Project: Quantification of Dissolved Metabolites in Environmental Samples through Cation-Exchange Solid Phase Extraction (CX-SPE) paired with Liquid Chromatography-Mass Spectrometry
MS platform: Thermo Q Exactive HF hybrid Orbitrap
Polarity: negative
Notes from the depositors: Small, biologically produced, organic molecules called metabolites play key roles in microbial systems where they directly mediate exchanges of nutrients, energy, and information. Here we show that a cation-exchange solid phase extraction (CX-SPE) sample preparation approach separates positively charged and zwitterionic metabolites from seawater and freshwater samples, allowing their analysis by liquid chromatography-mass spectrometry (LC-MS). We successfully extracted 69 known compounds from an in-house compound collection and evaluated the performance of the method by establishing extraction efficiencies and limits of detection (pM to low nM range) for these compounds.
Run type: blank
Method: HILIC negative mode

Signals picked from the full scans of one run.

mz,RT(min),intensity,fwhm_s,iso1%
169.052,0.14,1.2e5,7,-
211.277,0.14,1.2e5,15,-
112.014,0.14,1.1e5,9,-
158.072,0.14,1.1e5,12,-
212.878,0.14,1.1e5,11,-
204.089,0.14,1.0e5,16,-
82.960,0.14,1.0e5,16,-
243.100,0.14,1.0e5,11,-
199.073,0.14,1.0e5,12,-
93.019,0.14,9.2e4,5,-
122.024,0.14,9.0e4,30,-
92.032,0.14,8.5e4,13,-
203.093,0.14,8.5e4,15,-
68.024,0.14,7.6e4,13,-
98.955,0.14,7.6e4,20,-
115.050,0.14,7.4e4,14,-
224.093,0.14,7.0e4,10,-
119.946,0.14,6.7e4,7,-
157.011,0.14,6.1e4,22,-
144.019,0.14,5.7e4,9,-
135.035,0.14,5.1e4,20,-
91.980,0.14,4.7e4,7,-
169.834,0.16,1.0e5,5,-
167.836,0.16,8.1e4,7,-
171.831,0.16,6.2e4,17,-
108.056,0.17,2.9e5,11,-
111.019,0.17,1.9e5,11,-
212.017,0.17,1.3e5,16,-
191.094,0.17,1.0e5,13,-
110.043,0.17,8.7e4,8,-
84.044,0.17,7.1e4,11,-
205.073,0.19,9.4e4,7,-
255.100,0.19,7.6e4,11,-
200.057,0.19,7.1e4,22,-
239.113,0.19,5.2e4,451,-
257.240,0.19,5.1e4,6,-
93.019,0.19,4.8e4,10,-
116.959,0.19,3.7e4,32,-
143.107,0.21,1.8e5,13,-
110.024,0.21,1.1e5,138,-
61.003,0.21,9.2e4,6,-
178.054,0.21,5.2e4,14,-
265.157,0.21,4.4e4,6,-
61.017,0.22,1.9e5,12,-
145.983,0.22,3.5e4,30,-
177.078,0.24,2.9e5,13,-
173.083,0.24,2.6e5,13,-
172.062,0.24,2.6e5,13,-
72.008,0.24,2.4e5,46,-
67.029,0.24,2.3e5,12,-
135.067,0.24,2.2e5,13,-
116.024,0.24,2.2e5,11,-
134.071,0.24,2.1e5,12,-
162.078,0.24,2.1e5,13,-
161.083,0.24,2.0e5,12,-
200.094,0.24,1.7e5,13,-
184.062,0.24,1.6e5,12,-
183.067,0.24,1.6e5,11,-
123.067,0.24,1.6e5,8,-
225.089,0.24,1.5e5,13,-
216.089,0.24,1.5e5,13,-
79.029,0.24,1.4e5,12,-
107.037,0.24,1.3e5,13,-
174.078,0.24,1.3e5,9,-
188.093,0.24,1.0e5,12,-
188.057,0.24,9.8e4,11,-
134.059,0.24,9.4e4,8,-
237.090,0.24,9.4e4,16,-
211.074,0.24,8.4e4,17,-
218.105,0.24,7.3e4,7,-
179.057,0.24,6.5e4,11,-
152.071,0.24,5.3e4,9,-
229.084,0.24,5.3e4,12,-
215.082,0.24,4.3e4,19,-
176.094,0.24,4.3e4,9,-
211.912,0.25,1.1e5,13,-
283.629,0.25,8.2e4,115,-
212.239,0.25,6.3e4,6,-
242.105,0.25,4.0e4,8,-
188.939,0.27,9.0e4,40,-
168.030,0.27,3.7e4,34,-
164.035,0.29,7.1e4,11,-
166.957,0.29,6.1e4,65,-
269.249,0.29,4.9e4,14,-
100.985,0.31,2.7e5,425,-
122.967,0.31,1.6e5,90,-
212.236,0.31,8.9e4,13,-
61.998,0.31,8.7e4,50,-
162.959,0.31,6.2e4,57,-
339.905,0.31,4.9e4,48,-
228.932,0.31,4.3e4,10,-
181.991,0.32,3.6e4,19,-
167.053,0.34,1.1e5,20,-
93.028,0.34,3.9e4,9,-
207.050,0.34,3.7e4,8,-
93.019,0.35,4.5e4,13,-
128.034,0.37,9.4e4,66,-
471.943,0.37,5.6e4,75,-
212.018,0.40,8.7e4,24,-
97.003,0.40,5.2e4,14,-
114.055,0.40,3.9e4,38,-
420.171,0.40,3.5e4,12,-
76.003,0.41,7.0e4,12,-
221.154,0.41,6.2e4,39,-
228.205,0.41,4.9e4,49,-
265.157,0.41,4.4e4,63,-
139.975,0.41,4.1e4,18,-
96.976,0.43,2.7e5,23,-
125.071,0.43,6.1e4,6,-
100.003,0.43,6.0e4,13,-
162.030,0.43,4.4e4,14,-
103.039,0.43,4.3e4,40,-
272.019,0.45,1.5e5,85,-
229.063,0.45,6.6e4,27,-
285.271,0.45,3.5e4,13,-
227.202,0.47,2.4e5,131,-
312.012,0.47,7.9e4,39,-
144.975,0.47,4.7e4,64,-
229.084,0.47,4.6e4,14,-
379.138,0.47,3.5e4,8,-
94.004,0.48,4.8e4,13,-
158.035,0.48,4.8e4,11,-
66.017,0.48,4.6e4,7,-
199.062,0.48,4.1e4,16,-
146.046,0.48,3.8e4,14,-
255.100,0.48,3.4e4,8,-
182.047,0.48,3.4e4,8,-
117.091,0.50,1.1e5,64,-
252.101,0.50,3.8e4,5,-
212.236,0.51,5.4e4,12,-
160.070,0.51,3.9e4,18,-
386.183,0.51,3.7e4,11,-
151.039,0.51,3.5e4,17,-
61.027,0.53,5.9e4,17,-
212.134,0.54,7.4e4,4,-
250.145,0.54,4.7e4,33,-
167.053,0.56,1.0e5,16,-
92.927,0.61,3.5e4,6,-
328.156,0.62,5.2e4,123,-
147.056,0.62,3.8e4,30,-
172.051,0.62,3.4e4,11,-
132.020,0.62,3.4e4,8,-
257.940,0.64,5.0e4,17,-
93.018,0.64,3.7e4,12,-
131.061,0.69,3.6e4,12,-
74.961,0.69,3.4e4,22,-
226.181,0.70,3.5e4,25,-
61.001,0.72,2.4e5,7,-
215.082,0.72,3.9e4,17,-
230.105,0.73,5.5e4,12,-
248.080,0.73,5.4e4,21,-
111.055,0.75,2.5e5,29,-
108.056,0.75,2.5e5,16,-
96.056,0.75,2.4e5,19,-
138.066,0.75,2.3e5,18,-
177.078,0.75,2.0e5,18,-
134.071,0.75,1.8e5,14,-
108.019,0.75,1.7e5,14,-
148.062,0.75,9.7e4,11,-
84.019,0.75,8.4e4,13,-
138.030,0.75,7.3e4,38,-
241.085,0.75,5.1e4,4,-
149.083,0.75,4.8e4,16,-
152.082,0.75,4.2e4,15,-
182.047,0.75,4.0e4,19,-
164.057,0.75,4.0e4,17,-
184.062,0.76,1.2e5,13,-
158.046,0.76,1.1e5,12,-
115.029,0.76,7.8e4,12,-
200.057,0.76,6.6e4,11,-
146.046,0.76,5.3e4,21,-
205.073,0.76,5.0e4,15,-
159.030,0.76,4.7e4,12,-
211.074,0.76,4.3e4,12,-
226.074,0.76,4.0e4,7,-
269.249,0.76,3.4e4,16,-
212.132,0.78,7.5e4,20,-
147.019,0.78,5.1e4,53,-
227.176,0.78,4.9e4,8,-
269.104,0.78,3.9e4,17,-
228.932,0.78,3.7e4,28,-
325.185,0.80,2.3e5,129,-
167.053,0.80,1.3e5,8,-
76.003,0.80,6.1e4,20,-
137.071,0.80,4.7e4,60,-
91.039,0.80,4.2e4,23,-
162.030,0.80,3.9e4,18,-
68.024,0.80,3.8e4,9,-
223.074,0.80,3.6e4,8,-
257.940,0.80,3.6e4,14,-
203.057,0.80,3.4e4,7,-
66.009,0.81,2.9e5,13,-
161.083,0.81,1.5e5,10,-
123.067,0.81,1.3e5,15,-
161.046,0.81,1.2e5,11,-
135.056,0.81,1.1e5,14,-
104.024,0.81,1.1e5,10,-
76.987,0.81,1.1e5,14,-
107.037,0.81,1.0e5,11,-
165.078,0.81,9.1e4,25,-
134.059,0.81,7.9e4,9,-
155.035,0.81,6.4e4,5,-
201.089,0.81,5.5e4,13,-
218.105,0.81,5.4e4,24,-
115.014,0.81,4.6e4,17,-
215.068,0.81,4.5e4,9,-
215.083,0.81,4.1e4,19,-
119.035,0.81,4.0e4,20,-
252.101,0.81,3.7e4,8,-
100.998,0.81,3.5e4,9,-
151.070,0.81,3.4e4,13,-
61.017,0.83,2.1e5,7,-
146.055,0.83,7.2e4,13,-
147.031,0.83,6.6e4,36,-
193.073,0.83,5.6e4,36,-
187.073,0.83,5.2e4,18,-
151.051,0.83,5.1e4,31,-
255.100,0.83,4.4e4,30,-
212.237,0.83,4.3e4,12,-
131.043,0.83,4.2e4,5,-
227.171,0.83,4.2e4,5,-
189.089,0.83,3.8e4,28,-
179.057,0.84,5.4e4,12,-
180.077,0.84,3.6e4,19,-
239.093,0.84,3.5e4,6,-
311.169,0.87,2.3e5,129,-
61.027,0.87,7.2e4,17,-
212.016,0.87,6.7e4,12,-
167.053,0.92,9.5e4,4,-
227.165,0.92,5.0e4,8,-
328.925,0.92,3.8e4,51,-
187.073,0.94,4.8e4,11,-
203.057,0.94,3.6e4,9,-
141.066,0.94,3.5e4,19,-
123.008,0.97,4.3e4,46,-
201.089,0.98,7.9e4,9,-
242.105,0.98,4.1e4,36,-
151.039,0.98,3.4e4,12,-
90.009,1.00,2.3e5,11,-
89.013,1.00,1.7e5,7,-
237.090,1.00,8.0e4,13,-
199.062,1.00,4.9e4,8,-
108.045,1.00,3.4e4,17,-
257.240,1.02,4.4e4,10,-
212.134,1.03,6.6e4,4,-
226.181,1.03,3.5e4,13,-
222.970,1.03,3.4e4,20,-
61.027,1.05,6.4e4,25,-
212.017,1.06,6.8e4,28,-
168.030,1.06,3.8e4,17,-
198.954,1.06,3.7e4,24,-
124.059,1.06,3.6e4,10,-
227.155,1.10,5.4e4,8,-
183.004,1.10,4.4e4,59,-
167.053,1.11,1.4e5,62,-
61.036,1.11,7.2e4,159,-
61.001,1.14,2.3e5,8,-
61.017,1.14,1.7e5,8,-
132.867,1.14,8.5e4,87,-
74.961,1.14,3.9e4,14,-
136.862,1.14,3.6e4,47,-
178.062,1.16,4.6e4,40,-
260.130,1.16,4.5e4,70,-
139.975,1.17,3.7e4,14,-
212.131,1.21,6.1e4,9,-
242.105,1.22,4.6e4,11,-
135.019,1.22,3.8e4,11,-
285.271,1.22,3.6e4,27,-
122.035,1.24,2.6e5,9,-
93.008,1.24,1.9e5,6,-
227.146,1.24,5.4e4,8,-
230.105,1.24,4.1e4,6,-
257.939,1.24,3.8e4,25,-
255.100,1.24,3.5e4,7,-
149.083,1.26,4.2e4,9,-
61.017,1.27,2.3e5,6,-
172.070,1.27,4.3e4,6,-
189.089,1.27,4.2e4,7,-
212.236,1.27,4.0e4,9,-
170.046,1.27,3.6e4,11,-
76.987,1.29,1.3e5,5,-
76.003,1.29,8.3e4,19,-
171.831,1.32,4.0e4,61,-
210.932,1.33,3.6e4,34,-
61.017,1.35,2.3e5,8,-
119.024,1.38,1.3e5,4,-
229.084,1.38,6.8e4,4,-
251.096,1.38,5.7e4,6,-
242.105,1.38,4.3e4,10,-
239.129,1.40,8.4e4,7,-
293.176,1.43,1.5e5,19,-
272.977,1.43,5.4e4,7,-
274.975,1.43,5.3e4,8,-
227.135,1.43,4.6e4,10,-
339.905,1.43,4.1e4,30,-
185.154,1.44,5.8e4,10,-
163.076,1.44,4.9e4,7,-
326.870,1.44,4.3e4,5,-
241.054,1.44,4.3e4,5,-
256.982,1.46,3.4e4,4,-
334.876,1.48,9.3e4,6,-
332.878,1.48,8.0e4,5,-
213.032,1.48,6.8e4,6,-
302.970,1.48,5.6e4,5,-
257.240,1.48,5.3e4,17,-
122.054,1.48,4.1e4,20,-
126.030,1.48,4.0e4,42,-
134.054,1.48,3.7e4,35,-
223.073,1.48,3.5e4,5,-
139.062,1.48,3.4e4,9,-
211.061,1.49,9.0e4,11,-
253.145,1.49,8.3e4,6,-
300.972,1.49,5.3e4,4,-
336.873,1.49,5.0e4,6,-
286.032,1.49,4.6e4,5,-
207.066,1.49,4.5e4,6,-
207.050,1.49,4.5e4,8,-
294.844,1.49,4.1e4,5,-
151.051,1.49,3.5e4,18,-
256.965,1.51,1.2e5,7,-
254.967,1.51,1.0e5,7,-
227.038,1.51,9.2e4,5,-
363.043,1.51,6.7e4,7,-
361.045,1.51,6.5e4,8,-
386.789,1.51,6.4e4,5,-
360.155,1.51,5.0e4,5,-
248.080,1.51,4.4e4,17,-
235.954,1.51,3.4e4,23,-
239.060,1.52,9.9e4,11,-
223.029,1.52,6.6e4,18,-
225.077,1.52,5.3e4,7,-
384.791,1.52,5.1e4,4,-
172.142,1.52,4.7e4,20,-
158.016,1.52,3.6e4,6,-
111.055,1.54,2.9e5,16,-
116.024,1.54,2.0e5,12,-
348.737,1.54,1.4e5,7,-
221.082,1.54,1.2e5,8,-
104.024,1.54,1.1e5,9,-
158.046,1.54,8.4e4,11,-
188.057,1.54,7.8e4,10,-
123.030,1.54,5.3e4,7,-
199.134,1.55,1.2e5,8,-
350.735,1.55,6.0e4,6,-
228.205,1.55,4.3e4,18,-
393.010,1.55,3.5e4,72,-
180.077,1.55,3.4e4,22,-
346.739,1.57,1.2e5,9,-
344.741,1.57,7.0e4,7,-
177.092,1.57,6.9e4,7,-
243.088,1.57,3.8e4,21,-
112.051,1.57,3.8e4,25,-
227.105,1.59,8.1e4,12,-
243.100,1.59,7.3e4,28,-
211.134,1.59,6.1e4,13,-
308.842,1.59,4.8e4,10,-
139.937,1.59,4.3e4,30,-
334.857,1.59,3.4e4,7,-
90.009,1.60,2.9e5,8,-
89.013,1.60,1.8e5,8,-
200.094,1.60,1.3e5,8,-
210.079,1.60,1.2e5,8,-
156.056,1.60,1.1e5,7,-
133.059,1.60,8.9e4,12,-
61.998,1.60,7.9e4,38,-
246.967,1.60,7.7e4,6,-
230.105,1.60,6.7e4,18,-
121.059,1.60,6.7e4,20,-
201.089,1.60,6.0e4,15,-
212.236,1.60,6.0e4,17,-
336.855,1.60,5.2e4,8,-
176.057,1.60,4.6e4,16,-
172.051,1.60,4.4e4,8,-
195.102,1.60,4.3e4,10,-
93.019,1.60,3.5e4,20,-
61.017,1.62,2.7e5,9,-
177.055,1.62,2.6e5,6,-
306.844,1.62,9.3e4,10,-
182.009,1.62,5.2e4,6,-
149.060,1.62,4.6e4,9,-
304.846,1.62,4.0e4,9,-
171.831,1.62,3.6e4,8,-
215.083,1.62,3.5e4,15,-
186.121,1.62,3.5e4,8,-
63.961,1.62,3.4e4,27,-
233.000,1.63,1.9e5,5,-
231.003,1.63,1.6e5,7,-
227.129,1.63,1.4e5,5,-
183.004,1.63,7.6e4,8,-
269.103,1.63,4.0e4,58,-
61.017,1.65,1.7e5,6,-
77.968,1.65,1.2e5,81,-
196.065,1.65,1.1e5,126,-
212.017,1.65,9.4e4,29,-
228.951,1.65,9.1e4,5,-
163.076,1.65,7.3e4,8,-
230.948,1.65,6.5e4,6,-
360.756,1.65,6.0e4,6,-
226.181,1.65,5.3e4,46,-
167.071,1.65,4.7e4,22,-
